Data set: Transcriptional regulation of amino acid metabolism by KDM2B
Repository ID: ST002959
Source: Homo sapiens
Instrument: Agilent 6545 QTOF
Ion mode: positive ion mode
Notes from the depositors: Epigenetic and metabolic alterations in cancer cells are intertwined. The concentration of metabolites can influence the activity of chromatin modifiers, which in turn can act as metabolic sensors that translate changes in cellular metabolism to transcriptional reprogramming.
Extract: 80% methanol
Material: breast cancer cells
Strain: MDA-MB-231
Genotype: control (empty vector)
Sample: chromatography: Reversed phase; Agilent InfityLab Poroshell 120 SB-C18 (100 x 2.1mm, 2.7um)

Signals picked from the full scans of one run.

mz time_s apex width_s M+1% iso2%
720.3726 557 1.8e6 4 124 -
642.1889 560 1.7e6 11 31 10
310.1297 562 1.7e6 5 - -
199.1802 563 4.1e6 7 12 -
354.1195 567 3.1e6 5 - -
702.6974 569 2.7e6 4 110 -
309.1262 570 1.7e7 6 15 5
208.1900 574 2.1e6 5 12 -
180.1588 574 1.8e6 5 - -
163.1326 574 7.1e6 5 8 -
353.1166 578 2.2e7 5 18 4
254.1018 580 1.8e6 4 13 -
183.0775 580 1.6e6 6 11 -
199.1803 583 2.3e7 7 12 -
191.1272 587 3.1e6 4 10 -
479.2857 587 2.2e6 5 26 5
236.1849 587 1.7e6 4 12 -
101.0599 587 1.6e6 5 - -
292.2014 590 2.2e6 5 17 -
337.2592 590 2.2e6 4 18 -
335.1050 593 3.0e6 4 16 4
572.3139 593 2.8e6 5 25 7
171.1488 595 8.8e6 449 9 -
206.1382 596 1.8e6 6 9 -
355.0630 598 2.6e7 5 21 4
199.1803 604 9.7e6 7 12 -
456.1259 610 3.0e7 5 23 7
169.1334 619 6.4e6 11 - -
771.4359 634 3.5e6 4 88 -
216.1590 646 2.1e6 4 12 -
367.1316 649 2.6e6 5 19 3
456.1259 656 3.9e7 4 23 8
236.0734 659 1.9e6 7 13 5
367.1315 664 6.0e6 5 19 4
213.1958 673 4.8e6 5 13 -
679.4362 687 1.6e7 4 36 9
340.2218 687 7.1e6 5 36 -
161.1533 687 3.5e6 5 10 -
143.1429 687 2.6e6 5 10 -
105.0911 687 1.7e6 5 5 -
223.1434 687 2.7e6 6 13 -
213.1955 692 1.6e6 5 - -
133.1010 704 6.3e6 94 11 -
300.2766 706 6.6e6 4 41 -
230.1747 713 1.1e7 5 13 1
212.1642 713 5.2e6 4 14 -
275.2322 713 4.8e6 4 15 -
295.1646 719 1.8e6 5 17 4
482.2353 721 2.6e6 4 29 4
163.1114 723 1.8e7 5 12 -
246.2417 725 1.8e6 5 17 -
227.2110 727 3.9e6 6 13 -
216.1952 733 4.6e6 4 11 -
191.1636 734 2.0e6 5 - -
227.2111 735 6.3e6 5 13 -
241.2265 735 3.9e6 4 15 -
268.1533 737 2.7e6 4 15 -
223.0961 737 6.1e6 4 13 -
177.0542 737 4.6e6 4 11 -
251.1270 739 3.3e6 5 15 -
240.1584 747 1.9e6 4 - -
232.1899 751 2.1e6 4 11 -
235.1320 753 1.9e6 11 - -
270.1689 754 2.0e6 5 15 -
241.2272 755 1.5e7 5 16 1
307.0956 756 2.2e6 4 20 2
268.1533 759 6.7e6 4 16 -
296.1845 759 2.4e6 4 16 -
837.5307 764 1.7e7 4 43 13
419.2686 764 1.1e7 4 45 -
197.1642 764 1.7e6 6 12 -
272.1849 765 2.1e6 5 14 -
255.1579 765 1.6e6 5 14 -
158.1536 768 6.9e7 5 10 -
203.2112 768 2.8e6 5 11 -
179.1063 770 3.9e6 4 - -
244.1904 773 1.4e8 5 15 1
226.1798 773 5.6e7 5 16 1
289.2482 773 3.4e7 5 15 1
258.2053 773 7.9e6 5 15 -
266.1717 773 3.5e6 5 15 -
198.1844 773 3.2e6 5 - -
487.3738 773 2.7e6 3 29 5
240.1949 773 2.1e6 5 - -
331.2581 773 1.7e6 5 17 -
273.2048 773 1.7e6 5 16 -
412.2615 779 2.0e6 4 41 -
419.2688 781 1.5e8 5 46 -
837.5317 781 7.2e7 4 46 13
441.7967 781 3.8e6 5 49 -
430.2588 781 2.4e6 5 48 -
228.1953 784 1.0e7 5 14 -
273.2527 784 1.7e6 5 20 -
225.1478 785 2.9e6 5 - -
279.0927 786 1.8e6 4 19 -
241.2267 787 3.5e6 6 16 -
452.3301 789 4.5e6 8 - -
419.3004 789 2.9e6 5 25 -
393.2854 790 3.1e8 6 23 3
421.3160 790 9.3e7 6 24 4
